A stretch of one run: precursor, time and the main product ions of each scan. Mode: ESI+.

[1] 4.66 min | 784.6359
305.130[2]
361.192[21]
417.255[33]
473.318[100]
784.637[58]

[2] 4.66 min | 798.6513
149.023[2]
326.290[8]
326.342[72]
361.195[4]
391.284[8]
417.253[7]
473.318[23]
780.555[4]
798.653[100]

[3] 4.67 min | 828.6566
298.307[11]
338.344[12]
354.373[13]
354.409[17]
355.369[4]
355.409[27]
356.350[100]
356.408[17]
531.369[14]
741.480[5]

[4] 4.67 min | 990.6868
361.182[5]
370.369[4]
417.240[3]
473.325[39]
518.373[100]
679.354[9]
990.692[39]

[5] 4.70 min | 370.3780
59.063[46]
227.141[1]
282.316[6]
296.337[1]
310.321[1]
312.325[24]
352.359[4]
352.395[6]
353.346[5]
370.378[100]

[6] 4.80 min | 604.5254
132.139[5]
149.023[4]
205.085[3]
279.162[8]
326.339[100]
326.375[30]
527.369[2]
604.518[15]

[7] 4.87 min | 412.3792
59.063[49]
264.272[9]
284.297[37]
296.338[7]
323.307[7]
324.322[23]
354.374[100]
394.414[9]
395.386[21]
395.403[11]

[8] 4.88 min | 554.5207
371.122[4]
453.386[58]
478.229[4]
478.462[15]
496.473[60]
518.562[3]
519.473[7]
536.442[3]
537.503[4]
554.523[100]

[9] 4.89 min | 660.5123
184.073[41]
270.315[100]
382.377[2]
382.436[3]
555.464[3]
555.481[4]
660.516[36]

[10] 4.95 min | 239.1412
105.036[7]
123.048[4]
127.052[6]
155.043[6]
163.071[10]
163.080[17]
170.076[8]
183.116[11]
197.098[22]
239.142[100]

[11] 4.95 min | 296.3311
121.029[3]
149.023[100]
205.086[17]
279.160[18]
296.332[33]

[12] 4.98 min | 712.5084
88.111[11]
300.324[40]
300.338[5]
301.141[4]
322.354[14]
363.313[4]
630.424[14]
630.477[5]
668.352[3]
712.511[100]

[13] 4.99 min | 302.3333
57.072[1]
118.066[1]
119.074[1]
132.080[4]
133.088[3]
267.193[1]
284.322[4]
302.330[100]

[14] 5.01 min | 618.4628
86.101[3]
132.138[51]
300.320[12]
340.304[5]
340.357[5]
340.392[21]
382.441[3]
601.403[4]
601.416[4]
618.461[100]

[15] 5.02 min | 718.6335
184.071[38]
185.075[5]
300.324[100]
419.321[3]
603.531[6]
718.630[46]

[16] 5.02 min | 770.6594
284.330[68]
298.309[3]
300.321[9]
380.399[3]
382.441[4]
590.534[3]
629.523[8]
655.560[4]
735.526[4]
770.652[100]

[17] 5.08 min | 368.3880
88.113[12]
256.263[21]
282.316[100]
296.328[8]
308.331[13]
312.323[6]
323.329[33]
326.339[11]
350.345[10]
351.308[9]

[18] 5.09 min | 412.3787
59.063[11]
254.288[10]
282.320[19]
324.322[14]
338.373[17]
354.363[11]
366.371[8]
394.440[94]
395.388[39]
412.381[100]

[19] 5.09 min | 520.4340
251.046[7]
307.109[8]
335.140[2]
363.174[10]
391.204[28]
447.266[31]
503.327[100]

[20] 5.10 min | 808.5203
184.074[3]
548.525[3]
548.540[2]
623.501[59]
634.502[2]
708.566[4]
708.593[2]
710.578[13]
728.601[4]
808.524[100]

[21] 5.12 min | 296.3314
121.029[3]
149.024[100]
205.086[17]
279.160[24]
296.332[59]

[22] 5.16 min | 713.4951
59.064[4]
524.470[24]
550.342[12]
572.387[9]
631.437[6]
631.449[5]
631.462[8]
654.437[16]
696.483[5]
713.501[100]

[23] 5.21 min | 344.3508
98.983[6]
174.990[7]
215.025[10]
250.998[5]
282.314[9]
303.159[7]
327.009[13]
327.077[100]
327.199[12]
344.351[37]

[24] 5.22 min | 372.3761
270.305[3]
284.317[4]
286.312[4]
298.323[3]
312.329[5]
354.372[16]
355.107[12]
355.278[3]
355.341[4]
372.377[100]

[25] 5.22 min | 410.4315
59.061[4]
62.063[3]
72.083[4]
322.311[100]
336.323[6]
339.332[7]
392.383[3]
392.421[32]
393.291[5]
393.382[62]

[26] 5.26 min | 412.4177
282.317[4]
284.293[8]
312.330[2]
324.321[2]
338.332[2]
352.351[3]
356.351[30]
394.413[3]
395.389[12]
412.417[100]

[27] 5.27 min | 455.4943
88.113[31]
284.295[8]
368.386[100]
413.262[3]
414.267[20]
420.387[3]
455.495[39]

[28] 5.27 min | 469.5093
59.064[5]
102.128[51]
284.291[7]
312.365[7]
368.387[100]
411.406[6]
451.463[23]
452.393[8]
452.421[24]
452.460[8]

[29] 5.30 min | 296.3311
121.028[3]
149.023[100]
205.085[17]
279.159[19]
296.332[29]

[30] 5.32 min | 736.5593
184.072[21]
312.363[13]
339.290[7]
397.302[6]
397.383[6]
425.378[8]
425.422[6]
595.478[13]
678.505[100]
719.543[10]

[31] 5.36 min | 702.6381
184.073[21]
185.078[3]
312.363[100]

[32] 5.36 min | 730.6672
149.020[3]
312.363[100]
339.289[7]
340.358[5]
340.395[77]
391.279[15]
392.298[5]
550.540[7]
654.526[8]
730.666[42]

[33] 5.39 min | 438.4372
262.043[7]
298.306[10]
378.134[15]
378.301[13]
380.389[100]
385.393[8]
393.291[8]
420.393[8]
420.408[25]
421.340[9]

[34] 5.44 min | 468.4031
283.186[2]
296.332[3]
312.359[2]
338.335[2]
380.385[3]
381.411[2]
433.399[3]
450.465[8]
451.445[25]
468.406[100]

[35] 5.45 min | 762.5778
184.071[20]
312.363[5]
339.290[2]
576.498[6]
577.512[29]
704.521[100]
745.554[3]
762.578[61]

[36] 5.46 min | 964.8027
312.332[5]
312.363[64]
964.803[100]

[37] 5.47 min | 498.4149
165.090[64]
193.085[19]
211.096[28]
312.368[4]
372.978[4]
422.441[6]
440.444[12]
463.375[100]
481.390[5]
498.415[68]

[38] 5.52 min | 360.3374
58.067[6]
58.073[5]
59.070[4]
123.083[4]
163.075[32]
282.319[27]
283.318[24]
284.322[100]
301.145[6]
343.155[9]

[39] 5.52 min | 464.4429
74.098[13]
111.091[16]
149.023[53]
167.034[13]
264.266[31]
307.185[17]
429.369[25]
447.346[100]
447.409[18]
464.440[42]

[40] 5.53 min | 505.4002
59.063[21]
487.448[9]
505.399[100]

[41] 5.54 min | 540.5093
59.063[37]
88.114[21]
191.107[23]
253.113[28]
312.357[51]
482.479[19]
522.509[15]
523.326[56]
523.399[60]
540.505[100]

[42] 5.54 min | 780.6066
184.073[100]
185.077[5]
354.377[27]
390.331[16]
413.265[98]
427.390[5]
468.403[5]
469.400[8]
639.494[9]
639.517[8]

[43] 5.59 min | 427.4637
74.099[28]
88.113[56]
139.111[16]
185.116[100]
297.244[24]
315.254[16]
326.374[19]
354.374[58]
410.343[34]
427.469[31]

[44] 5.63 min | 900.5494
368.421[1]
369.429[2]
370.405[1]
623.506[1]
717.484[12]
840.465[1]
841.473[12]
841.532[1]
847.487[1]
900.552[100]

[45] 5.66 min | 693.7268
184.072[100]
185.075[18]
282.279[35]
354.372[53]
414.272[13]
550.489[32]
578.522[26]
676.520[11]
676.541[9]
693.735[17]

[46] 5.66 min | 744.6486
149.023[4]
298.346[52]
311.254[2]
339.293[2]
354.373[100]
391.284[12]

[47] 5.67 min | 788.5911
184.073[17]
601.520[5]
602.524[8]
603.527[59]
730.536[100]

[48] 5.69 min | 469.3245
88.111[4]
102.132[4]
326.362[3]
329.172[7]
382.398[9]
382.423[4]
434.403[5]
452.410[3]
452.464[5]
469.330[100]

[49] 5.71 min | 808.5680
184.073[11]
264.269[2]
548.538[3]
623.507[4]
649.449[2]
650.436[4]
666.432[2]
710.593[12]
728.611[2]
808.567[100]

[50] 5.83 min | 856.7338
184.074[36]
185.075[4]
298.346[89]
562.533[5]
579.525[14]
580.539[7]
759.607[9]
776.586[3]
839.574[4]
856.731[100]

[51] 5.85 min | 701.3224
184.073[48]
299.351[3]
339.288[6]
521.501[11]
560.497[7]
575.507[100]
603.554[8]

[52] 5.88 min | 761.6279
184.074[29]
576.507[5]
577.518[2]
620.527[3]
703.575[100]

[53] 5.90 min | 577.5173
239.234[1]
265.251[1]
298.346[20]
299.350[26]
521.400[1]
577.518[100]

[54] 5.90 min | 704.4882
86.098[2]
125.000[5]
184.073[100]
185.076[40]
686.567[12]
702.326[6]

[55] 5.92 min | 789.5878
603.534[18]
604.537[100]
648.506[10]

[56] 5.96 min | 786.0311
184.073[15]
185.076[4]
186.078[4]
262.050[7]
339.290[4]
601.519[100]
627.537[4]
645.495[6]
706.529[5]
778.438[5]

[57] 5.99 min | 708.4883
125.000[4]
184.073[100]
185.076[46]
186.078[21]
706.275[7]

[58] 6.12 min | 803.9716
184.073[34]
413.269[27]
603.517[7]
604.523[39]
605.534[11]
618.553[100]
619.540[9]
622.632[17]
623.613[11]
745.563[23]

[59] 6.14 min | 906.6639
184.074[5]
629.547[100]
732.553[23]
806.567[10]
889.580[15]

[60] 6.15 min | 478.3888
88.113[100]
282.325[2]
420.420[3]
461.440[4]
478.385[93]

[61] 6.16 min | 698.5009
119.085[2]
311.260[26]
339.293[2]
360.230[2]
388.262[16]
413.324[2]
434.268[2]
557.494[16]
681.471[19]
698.508[100]

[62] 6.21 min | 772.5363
336.291[5]
339.290[31]
385.274[26]
388.261[14]
434.267[2]
508.283[2]
587.540[3]
631.506[9]
754.524[2]
772.535[100]

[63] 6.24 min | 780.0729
184.073[50]
575.494[9]
597.487[69]
623.500[40]
721.480[81]
758.567[86]
759.571[100]
760.569[49]
760.602[11]
778.094[16]

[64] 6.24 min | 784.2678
125.000[4]
184.074[100]
185.077[31]
186.078[10]
782.069[4]

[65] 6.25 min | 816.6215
184.073[13]
631.557[12]
758.570[100]
816.610[29]

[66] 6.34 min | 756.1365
184.072[100]
185.079[8]
558.508[9]
576.556[5]
582.543[5]
600.520[5]
627.525[20]
627.558[13]
738.585[15]
738.658[6]

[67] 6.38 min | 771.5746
184.073[7]
579.535[5]
580.542[22]
581.538[15]
582.543[59]
628.541[22]
630.541[4]
630.568[5]
754.557[11]
771.567[100]

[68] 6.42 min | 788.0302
184.073[27]
185.076[8]
186.075[5]
603.533[100]
784.581[4]

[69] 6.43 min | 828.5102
184.073[13]
457.205[15]
459.215[22]
629.550[13]
630.614[30]
643.562[61]
648.625[18]
666.634[21]
741.471[100]
769.475[12]

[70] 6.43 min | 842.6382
184.073[12]
655.557[3]
656.566[5]
657.570[23]
701.538[6]
784.583[100]

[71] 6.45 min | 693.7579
125.001[3]
184.074[100]
185.077[15]
340.394[100]
354.370[2]
578.521[52]
691.363[2]
693.759[15]

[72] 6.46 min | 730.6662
184.074[9]
308.294[2]
340.395[100]
533.490[2]
550.545[2]
568.553[3]
730.662[26]

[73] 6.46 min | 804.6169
184.073[19]
605.548[99]
619.564[3]
621.475[2]
649.528[2]
745.476[3]
746.567[100]
761.452[2]

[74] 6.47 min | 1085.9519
184.073[4]
718.575[10]
732.598[2]
746.566[100]
1085.943[17]

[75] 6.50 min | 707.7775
125.003[2]
184.073[53]
185.077[7]
340.394[100]
354.366[2]
354.380[3]
564.508[7]
566.513[10]
592.544[4]
690.532[3]

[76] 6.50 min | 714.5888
184.072[3]
250.252[6]
264.268[16]
516.505[6]
534.521[28]
552.542[4]
599.504[10]
655.471[3]
696.576[63]
714.586[100]

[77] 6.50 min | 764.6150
164.012[2]
184.073[16]
313.278[2]
579.533[49]
601.521[3]
623.505[75]
721.477[7]
747.609[3]
764.608[100]

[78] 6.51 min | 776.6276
184.072[21]
591.535[33]
625.523[2]
635.538[4]
718.573[100]

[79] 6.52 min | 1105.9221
184.074[3]
340.397[3]
625.514[33]
731.608[4]
766.558[100]
808.559[5]
1105.930[57]

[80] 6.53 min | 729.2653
184.072[24]
265.269[25]
548.527[36]
549.483[16]
549.540[100]
566.540[46]
566.569[20]
567.519[17]
567.555[81]
588.526[20]

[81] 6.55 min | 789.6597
184.073[9]
603.532[11]
604.537[100]
605.549[27]
731.607[32]

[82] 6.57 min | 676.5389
285.244[24]
286.245[30]
287.246[13]
311.257[11]
312.261[16]
313.266[11]
390.277[11]
391.281[17]
392.284[13]
535.505[100]

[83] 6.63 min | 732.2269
125.000[2]
184.073[100]
185.076[11]
590.522[4]
591.528[14]
714.601[3]

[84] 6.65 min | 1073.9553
184.074[4]
734.568[100]
760.555[4]
760.584[13]
761.592[7]
761.622[4]
762.584[2]
762.603[5]
1073.967[19]

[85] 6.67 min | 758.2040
125.000[2]
184.074[100]
185.076[7]

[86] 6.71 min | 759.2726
184.073[100]
185.077[20]
186.079[4]
339.292[3]
605.553[11]
727.550[4]
735.572[3]
756.584[3]
757.543[3]

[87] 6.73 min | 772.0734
184.073[46]
313.272[26]
337.272[21]
573.542[35]
575.501[46]
591.555[31]
753.607[100]
754.605[29]
760.583[84]
761.588[66]

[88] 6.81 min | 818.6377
184.074[13]
633.579[2]
677.549[10]
760.586[100]

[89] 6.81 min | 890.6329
264.268[12]
587.535[9]
612.608[10]
630.615[26]
648.624[3]
792.671[100]
810.677[31]
854.596[3]
872.616[5]
890.624[58]

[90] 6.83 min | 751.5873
361.274[92]
362.278[100]
388.293[6]
390.277[73]
391.280[63]
484.285[8]
485.286[10]
609.526[6]
610.527[81]
733.536[11]

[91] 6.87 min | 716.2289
184.063[9]
326.273[11]
327.292[11]
340.289[9]
341.290[20]
376.255[11]
390.272[9]
575.508[100]
601.503[15]
601.538[32]

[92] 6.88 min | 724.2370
145.104[3]
203.179[5]
269.224[4]
287.235[3]
361.274[100]
364.262[58]
484.287[10]
583.505[41]
706.520[8]
722.197[3]

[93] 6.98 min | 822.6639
184.073[7]
264.269[10]
624.573[29]
626.592[4]
637.596[4]
642.583[38]
653.551[4]
660.597[3]
681.577[21]
804.636[100]

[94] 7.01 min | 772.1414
184.073[21]
282.280[2]
574.553[4]
592.564[60]
610.576[100]
627.536[4]
628.529[4]
629.549[10]
630.544[47]
631.555[36]

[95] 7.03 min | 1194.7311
289.150[8]
993.654[7]
1087.668[9]
1120.355[22]
1120.694[29]
1178.048[7]
1183.382[76]
1183.713[100]
1189.061[7]
1189.406[12]

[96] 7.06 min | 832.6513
184.074[16]
774.601[100]
832.652[49]

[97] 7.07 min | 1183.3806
887.577[16]
937.101[21]
993.653[16]
1050.198[18]
1120.361[49]
1120.695[70]
1173.262[20]
1173.760[22]
1177.727[16]
1183.390[100]

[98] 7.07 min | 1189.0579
289.151[7]
1087.679[9]
1120.360[24]
1120.698[30]
1173.266[8]
1177.713[9]
1178.044[9]
1183.386[75]
1183.718[100]
1189.068[8]

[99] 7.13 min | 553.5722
252.268[10]
253.272[10]
264.269[75]
265.272[78]
270.279[2]
282.279[14]
283.283[15]
505.516[9]
517.517[28]
535.527[100]

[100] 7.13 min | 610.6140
59.064[25]
252.270[9]
264.269[42]
282.280[5]
338.277[3]
534.521[6]
562.556[12]
574.554[31]
575.494[9]
592.565[100]

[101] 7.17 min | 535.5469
252.269[8]
253.272[9]
264.268[83]
265.271[100]
270.278[3]
282.280[13]
283.283[13]
505.518[6]
517.517[18]
533.825[2]

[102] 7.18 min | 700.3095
309.240[61]
311.259[100]
313.272[17]
337.272[29]
339.292[61]
388.267[31]
427.315[13]
559.484[15]
559.507[15]
559.525[38]

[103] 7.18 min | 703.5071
313.273[44]
314.277[40]
339.289[92]
340.293[100]
364.261[55]
365.264[47]
390.276[25]
391.280[26]
562.526[79]
685.531[13]

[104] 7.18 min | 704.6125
313.272[10]
314.276[16]
339.289[23]
340.293[37]
341.295[24]
364.261[12]
365.265[17]
366.267[11]
391.278[9]
563.535[100]

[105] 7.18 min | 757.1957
264.266[41]
265.271[39]
574.550[21]
575.554[44]
576.566[100]
577.564[77]
588.528[34]
594.574[59]
595.588[51]
615.554[21]

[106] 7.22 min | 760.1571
125.002[2]
184.074[100]
185.077[6]

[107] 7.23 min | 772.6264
184.074[15]
264.270[11]
562.555[4]
574.557[23]
576.572[3]
592.567[27]
610.578[3]
631.561[2]
754.620[69]
772.624[100]

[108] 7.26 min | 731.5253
339.290[49]
340.294[100]
341.297[95]
342.299[42]
390.277[25]
391.281[53]
392.283[53]
393.285[25]
589.548[18]
590.553[93]

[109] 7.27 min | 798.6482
262.252[9]
264.269[4]
588.572[6]
600.570[33]
602.585[4]
618.581[39]
636.592[6]
657.570[4]
780.633[100]
798.639[58]

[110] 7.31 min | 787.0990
125.000[2]
184.074[100]
185.076[11]
768.649[4]

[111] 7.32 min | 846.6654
184.073[11]
661.605[3]
788.616[100]
846.663[29]

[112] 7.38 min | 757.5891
264.269[19]
265.273[15]
547.563[2]
558.560[3]
559.565[15]
561.581[3]
576.570[10]
577.575[47]
595.585[7]
739.627[100]

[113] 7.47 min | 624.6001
59.064[5]
264.267[21]
353.271[6]
381.301[6]
519.445[5]
548.547[6]
576.567[10]
588.569[30]
606.582[100]
624.603[82]

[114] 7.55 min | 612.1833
312.263[17]
313.270[27]
314.277[29]
337.273[16]
338.277[28]
339.280[24]
340.291[17]
576.503[32]
577.509[100]
612.178[49]

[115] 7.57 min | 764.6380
102.129[38]
184.072[4]
262.253[4]
439.200[4]
495.265[18]
551.328[24]
607.391[36]
663.452[100]

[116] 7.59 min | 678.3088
335.251[27]
551.312[87]
580.556[9]
607.389[100]
661.436[95]
661.476[38]
663.431[86]
663.461[67]
663.491[29]

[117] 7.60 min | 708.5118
439.202[4]
495.262[18]
551.328[22]
607.390[34]
663.452[68]
708.510[100]

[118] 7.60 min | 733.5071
71.062[13]
184.072[11]
340.292[4]
341.295[3]
342.306[2]
368.323[2]
370.334[2]
393.291[2]
592.567[3]
733.512[100]

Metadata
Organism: Mus musculus
Sample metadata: strain: C57BL/6; material: dorsal root ganglia; treatment: high-fat diet plus streptozotocin, diet reversed to control; time: 24 weeks of age
Project: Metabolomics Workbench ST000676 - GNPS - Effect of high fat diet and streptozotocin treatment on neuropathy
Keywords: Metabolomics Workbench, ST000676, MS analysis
